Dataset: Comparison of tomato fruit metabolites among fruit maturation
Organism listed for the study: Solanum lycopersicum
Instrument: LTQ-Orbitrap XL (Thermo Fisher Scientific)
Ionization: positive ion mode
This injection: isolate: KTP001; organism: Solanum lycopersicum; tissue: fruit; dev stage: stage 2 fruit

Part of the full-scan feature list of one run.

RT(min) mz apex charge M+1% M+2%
77.36 327.155 4.5e4 - - -
77.40 540.612 5.5e4 3 84 -
77.43 235.175 7.0e4 - - -
77.43 818.412 4.3e4 - - -
77.43 235.171 3.2e4 - - -
77.46 199.332 4.3e4 - - -
77.49 327.165 3.9e4 - - -
77.62 195.088 4.0e4 - - -
77.62 327.171 4.0e4 - - -
77.66 235.184 9.6e4 - - -
77.69 235.176 7.5e4 - - -
77.69 235.186 6.7e4 - - -
77.72 199.327 3.7e4 - - -
77.82 199.329 4.7e4 - - -
78.18 535.271 3.4e4 - - -
78.21 327.165 3.7e4 - - -
78.66 327.152 3.3e4 - - -
78.69 577.950 3.3e4 - - -
78.82 199.329 4.9e4 - - -
78.89 534.937 5.5e4 - - -
78.92 235.191 3.2e4 - - -
79.02 578.248 3.4e4 - - -
79.02 235.172 3.2e4 - - -
79.05 327.163 4.4e4 - - -
79.11 199.324 4.1e4 - - -
79.18 184.986 3.4e4 - - -
79.28 235.175 5.7e4 - - -
79.28 535.271 3.2e4 - - -
79.38 235.188 3.6e4 - - -
79.51 235.176 6.8e4 - - -
79.54 199.326 5.2e4 - - -
79.60 534.937 4.3e4 - - -
79.64 818.412 4.3e4 - - -
79.90 235.185 1.1e5 1 8 -
79.90 235.176 8.7e4 - - -
79.90 235.186 8.3e4 1 11 -
79.90 199.328 4.5e4 - - -
79.90 327.171 4.1e4 - - -
79.99 199.325 4.1e4 - - -
80.06 534.936 5.2e4 - - -
80.19 327.145 4.1e4 - - -
80.42 199.321 4.4e4 - - -
80.42 235.192 3.2e4 - - -
80.42 235.170 3.2e4 - - -
80.45 235.187 3.9e4 - - -
80.52 235.186 7.0e4 - - -
80.52 378.045 3.7e4 - - -
80.61 199.323 3.9e4 - - -
80.71 535.271 3.5e4 - - -
80.81 776.232 6.3e4 1 59 40
81.01 235.176 5.8e4 - - -
81.27 327.170 3.3e4 - - -
81.30 444.405 4.6e4 - - -
81.33 199.327 3.5e4 - - -
81.36 315.253 3.6e4 - - -
81.69 235.176 6.0e4 - - -
81.69 235.173 5.2e4 - - -
81.82 235.192 3.4e4 - - -
81.89 199.324 3.9e4 - - -
81.89 327.185 3.2e4 - - -
82.08 235.176 7.3e4 - - -
82.08 199.323 4.6e4 - - -
82.25 327.188 3.2e4 - - -
82.48 327.168 3.6e4 - - -
82.57 235.174 6.8e4 - - -
82.70 540.612 4.3e4 - - -
82.87 199.319 3.3e4 - - -
83.03 235.175 6.0e4 - - -
83.20 235.175 5.3e4 - - -
83.29 534.937 3.8e4 - - -
83.33 378.044 3.7e4 - - -
83.39 327.186 3.5e4 - - -
83.43 199.319 3.4e4 - - -
83.52 199.321 3.5e4 - - -
83.65 235.185 7.8e4 1 17 -
83.85 199.319 3.4e4 - - -
83.88 235.176 8.8e4 - - -
84.11 327.183 3.6e4 - - -
84.21 850.251 7.0e4 1 75 47
84.51 199.322 3.5e4 - - -
84.67 235.175 6.2e4 - - -
84.70 199.323 3.4e4 - - -
84.84 235.188 5.6e4 - - -
84.84 327.217 3.6e4 - - -
84.97 104.107 6.1e4 - - -
85.03 235.176 5.6e4 - - -
85.03 536.165 4.3e4 - - -
85.33 811.418 1.0e5 - - -
85.36 235.176 6.5e4 - - -
85.39 327.210 3.2e4 - - -
85.69 364.342 3.9e4 - - -
85.69 199.322 3.7e4 - - -
85.95 235.169 3.4e4 - - -
86.08 235.170 3.8e4 - - -
86.21 199.323 4.0e4 - - -
86.31 235.174 5.4e4 - - -
86.31 327.202 4.4e4 - - -
86.34 235.187 4.5e4 - - -
86.38 312.998 3.7e4 - - -
86.38 199.319 3.2e4 - - -
86.51 235.176 7.6e4 - - -
86.64 497.424 5.5e4 - - -
86.64 199.317 3.7e4 - - -
86.74 235.175 7.1e4 - - -
86.80 235.187 4.6e4 - - -
86.90 924.270 8.1e4 1 73 46
86.93 512.415 9.3e4 - - -
86.93 327.209 3.4e4 - - -
86.93 635.413 3.4e4 - - -
87.26 760.578 6.6e4 - - -
87.26 199.323 3.7e4 - - -
87.65 327.201 3.7e4 - - -
87.72 235.184 1.4e5 - - -
87.72 235.173 5.2e4 - - -
87.75 378.044 3.7e4 - - -
87.78 818.412 5.1e4 - - -
87.85 235.186 8.2e4 - - -
87.91 610.184 2.5e5 1 35 24
87.95 311.995 2.6e5 - - -
87.95 235.188 4.9e4 - - -
87.95 363.310 4.0e4 - - -
87.95 199.318 3.9e4 - - -
87.95 103.956 3.6e4 - - -
88.24 811.919 3.6e4 - - -
88.27 235.174 5.5e4 - - -
88.37 562.540 3.8e4 - - -
88.44 897.627 1.5e5 1 65 21
88.44 1038.485 1.2e5 1 62 78
88.44 764.538 9.4e4 1 45 -
88.44 708.512 8.9e4 1 47 -
88.44 750.522 8.4e4 1 51 12
88.44 694.496 5.3e4 1 44 -
88.44 685.435 4.1e4 1 39 -
88.44 327.200 3.4e4 - - -
88.54 313.992 3.3e4 - - -
88.64 235.176 7.8e4 - - -
88.67 818.914 5.0e4 - - -
88.80 102.091 1.7e5 - - -
88.80 1102.699 6.3e4 - - -
88.83 585.477 6.5e4 - - -
88.93 235.176 1.0e5 - - -
89.00 235.169 3.9e4 - - -
89.00 620.582 3.3e4 1 40 -
89.13 998.289 4.9e4 1 91 68
89.26 746.562 8.8e4 - - -
89.26 421.352 3.7e4 1 27 -
89.26 518.514 3.3e4 1 24 -
89.29 482.405 2.2e5 - - -
89.29 702.536 1.5e5 - - -
89.29 408.368 7.2e4 - - -
89.29 327.203 3.2e4 - - -
89.42 199.318 3.6e4 - - -
89.46 235.176 7.6e4 - - -
89.46 336.202 3.7e4 - - -
89.55 810.916 2.5e5 - - -
89.78 235.172 3.3e4 - - -
89.82 584.473 2.0e5 - - -
89.82 102.091 1.8e5 - - -
89.82 672.526 1.5e5 - - -
89.82 235.187 6.1e4 1 24 18
89.85 658.510 2.1e5 - - -
89.85 1123.678 1.7e5 - - -
89.85 644.494 8.1e4 - - -
89.85 1125.685 4.4e4 - - -
89.85 790.589 3.8e4 - - -
89.85 576.556 3.4e4 1 46 -
89.88 235.175 8.0e4 - - -
89.91 578.148 3.2e4 - - -
89.95 235.171 4.8e4 - - -
89.95 199.315 3.7e4 - - -
90.11 537.535 4.9e4 1 46 -
90.24 350.326 3.3e4 - - -
90.28 235.175 7.1e4 - - -
90.31 199.310 3.7e4 - - -
90.37 526.431 2.4e5 - - -
90.37 684.203 1.4e5 1 42 29
90.37 615.487 7.9e4 - - -
90.41 629.503 6.5e4 1 23 -
90.47 732.547 3.9e4 - - -
90.54 327.160 3.5e4 - - -
90.73 1124.681 1.2e5 - - -
90.73 237.187 7.8e4 - - -
90.77 570.457 2.5e5 1 35 -
90.77 235.193 3.3e4 - - -
90.80 628.499 1.9e5 - - -
90.80 541.450 6.7e4 - - -
90.80 327.181 4.2e4 - - -
90.80 333.300 3.7e4 - - -
90.83 235.176 8.2e4 - - -
90.83 235.188 6.2e4 - - -
90.93 199.307 3.5e4 - - -
91.19 235.185 1.0e5 - - -
91.19 235.176 9.9e4 - - -
91.45 235.188 1.0e5 - - -
91.45 468.389 8.8e4 - - -
91.45 673.529 6.2e4 - - -
91.48 381.035 1.1e5 - - -
91.48 1119.726 6.7e4 - - -
91.48 394.353 6.7e4 - - -
91.48 235.169 3.4e4 - - -
91.52 607.265 1.6e5 - - -
91.52 600.468 8.7e4 - - -
91.52 382.029 7.5e4 - - -
91.55 235.175 6.0e4 - - -
91.55 239.149 4.4e4 - - -
91.55 199.310 4.3e4 - - -
91.58 144.982 9.9e4 - - -
91.84 235.175 6.5e4 - - -
91.88 540.447 2.0e5 - - -
91.88 556.442 9.4e4 1 33 -
91.91 614.484 2.3e5 - - -
91.91 747.566 3.8e4 - - -
92.01 235.175 6.3e4 - - -
92.04 235.169 4.0e4 - - -
92.07 613.275 3.2e4 - - -
92.30 703.540 6.0e4 - - -
92.34 199.310 3.4e4 - - -
92.40 717.555 4.5e4 - - -
92.56 378.045 3.9e4 - - -
92.66 453.398 4.0e4 - - -
92.69 483.408 6.6e4 - - -
92.73 235.197 3.2e4 - - -
92.76 235.175 1.2e5 - - -
92.79 235.186 9.5e4 - - -
92.86 235.192 3.7e4 - - -
92.89 235.185 8.8e4 1 19 -
92.92 235.171 3.6e4 - - -
92.92 327.151 3.4e4 - - -
92.99 235.173 4.3e4 - - -
93.18 327.165 3.5e4 - - -
93.22 199.305 3.7e4 - - -
93.71 235.176 7.8e4 - - -
93.97 1101.696 8.8e4 - - -
94.20 199.299 3.7e4 - - -
94.26 716.552 1.1e5 - - -
94.26 424.363 6.0e4 - - -
94.26 235.192 3.4e4 - - -
94.33 758.222 6.1e4 1 51 37
94.66 199.302 3.3e4 - - -
94.69 527.435 7.3e4 - - -
94.75 659.513 7.6e4 - - -
94.95 235.175 9.4e4 - - -
95.05 235.186 7.4e4 1 14 -
95.25 235.175 6.5e4 - - -
95.31 235.187 5.4e4 - - -
95.31 199.296 3.8e4 - - -
95.51 199.298 4.4e4 - - -
95.51 327.161 3.9e4 - - -
95.57 327.171 3.3e4 - - -
95.67 199.299 3.5e4 - - -
96.06 235.175 8.2e4 - - -
96.06 439.382 4.8e4 - - -
96.13 235.186 8.5e4 - - -
96.13 565.567 3.9e4 1 49 -
96.16 309.004 1.2e5 - - -
96.16 235.188 3.8e4 - - -
96.33 327.177 3.2e4 - - -
96.39 199.293 3.3e4 - - -
96.46 327.181 4.0e4 - - -
96.82 235.190 3.6e4 - - -
96.82 199.292 3.4e4 - - -
96.85 235.176 8.5e4 - - -
96.95 688.521 5.9e4 - - -
97.08 235.174 5.6e4 - - -
97.28 235.175 7.7e4 - - -
97.31 1118.723 1.0e5 - - -
97.34 199.288 3.2e4 - - -
97.44 235.176 8.3e4 - - -
97.47 236.178 5.6e4 - - -
97.47 327.180 3.7e4 - - -
97.47 199.290 3.4e4 - - -
97.57 235.170 3.6e4 - - -
97.83 235.176 8.0e4 - - -
97.90 235.186 6.8e4 - - -
97.93 138.091 2.2e5 - - -
97.93 182.962 2.0e5 - - -
97.93 223.988 1.3e5 - - -
97.93 112.087 4.9e4 - - -
97.96 181.988 1.6e5 - - -
97.96 142.991 1.2e5 - - -
97.96 188.979 9.6e4 - - -
97.96 114.956 5.3e4 - - -
97.96 151.035 5.3e4 - - -
97.96 577.775 3.6e4 - - -
97.99 100.510 2.5e5 - - -
97.99 124.964 2.0e5 - - -
97.99 140.962 2.0e5 - - -
97.99 145.954 1.6e5 - - -
97.99 110.008 6.1e4 - - -
97.99 171.992 5.7e4 - - -
97.99 195.993 5.3e4 - - -
97.99 327.178 4.6e4 - - -
97.99 133.972 4.3e4 - - -
97.99 146.980 4.0e4 - - -
97.99 577.886 3.2e4 - - -
98.01 163.991 8.8e4 - - -
98.01 199.287 6.6e4 - - -
98.01 154.967 5.6e4 - - -
98.01 577.837 4.5e4 - - -
98.01 138.995 3.9e4 - - -
98.01 183.986 3.8e4 - - -
98.04 287.889 2.6e5 - - -
98.04 180.990 9.1e4 - - -
98.04 577.718 4.6e4 - - -
98.06 119.014 4.7e4 - - -
98.06 140.951 4.5e4 - - -
98.06 577.574 3.3e4 - - -
98.06 577.598 3.3e4 - - -
98.09 172.956 1.4e5 - - -
98.09 246.862 7.2e4 - - -
98.09 120.969 4.3e4 - - -
98.09 577.664 3.9e4 - - -
98.09 577.685 3.9e4 - - -
98.09 577.700 3.6e4 - - -
98.09 577.638 3.5e4 - - -
98.12 154.990 1.6e5 - - -
98.12 249.939 7.0e4 - - -
98.12 131.930 6.0e4 - - -
98.12 111.968 4.3e4 - - -
98.15 139.963 1.1e5 - - -
98.15 608.268 6.6e4 - - -
98.15 199.284 6.0e4 - - -
98.15 174.953 4.7e4 - - -
98.15 192.061 4.0e4 - - -
98.15 150.020 3.5e4 - - -
98.18 178.009 3.2e4 - - -
98.20 127.039 2.6e5 - - -
98.20 577.764 3.7e4 - - -
98.23 275.938 4.9e4 - - -
98.23 199.975 4.0e4 - - -
98.23 577.728 3.7e4 - - -
98.23 577.849 3.7e4 - - -
98.23 577.816 3.2e4 - - -
98.26 173.030 1.1e5 - - -
98.26 147.031 7.0e4 - - -
98.26 110.522 4.5e4 - - -
98.26 143.959 3.7e4 - - -
98.29 247.943 7.6e4 - - -
98.32 327.142 5.6e4 - - -
98.35 104.009 3.2e4 - - -
98.38 239.995 5.7e4 - - -
98.41 199.029 7.0e4 - - -
98.41 577.826 3.6e4 3 62 -
98.41 110.522 3.6e4 - - -
98.43 327.133 4.5e4 - - -
98.43 578.101 3.8e4 - - -
98.46 145.035 3.6e4 - - -
98.52 176.013 8.2e4 - - -
98.52 150.014 8.1e4 - - -
98.52 327.117 5.1e4 - - -
98.55 327.123 6.0e4 - - -
98.55 110.060 5.2e4 - - -
98.55 148.019 3.7e4 - - -
98.55 577.875 3.6e4 - - -
98.55 577.969 3.5e4 - - -
98.58 130.008 1.8e5 - - -
98.58 199.288 7.8e4 - - -
98.58 577.784 4.4e4 - - -
98.58 577.957 3.8e4 - - -
98.58 235.188 3.8e4 - - -
98.58 578.009 3.5e4 - - -
98.61 327.127 6.3e4 - - -
98.64 578.040 3.5e4 - - -
98.64 578.205 3.2e4 - - -
98.77 171.035 5.6e4 - - -
98.80 577.860 4.5e4 3 90 -
98.80 577.929 4.3e4 - - -
98.83 578.087 4.3e4 - - -
98.86 578.051 3.6e4 - - -
98.89 199.284 7.0e4 - - -
98.89 327.110 4.4e4 - - -
98.92 327.100 6.0e4 - - -
98.98 327.104 3.3e4 - - -
99.07 215.013 3.8e4 - - -
99.10 327.089 5.3e4 - - -
99.13 235.187 3.4e4 - - -
99.19 577.964 3.4e4 - - -
99.19 577.918 3.3e4 - - -
99.25 327.097 5.7e4 - - -
99.25 235.176 4.0e4 - - -
99.28 199.288 6.8e4 - - -
99.31 578.151 3.2e4 - - -
99.34 577.904 3.2e4 - - -
99.38 327.089 6.1e4 - - -
99.41 578.181 3.3e4 - - -
99.50 578.365 3.3e4 - - -
99.62 235.177 4.1e4 - - -
99.65 578.140 3.4e4 - - -
99.65 577.779 3.2e4 - - -
99.74 577.852 5.0e4 - - -
99.83 327.078 4.4e4 - - -
99.86 578.127 3.7e4 - - -
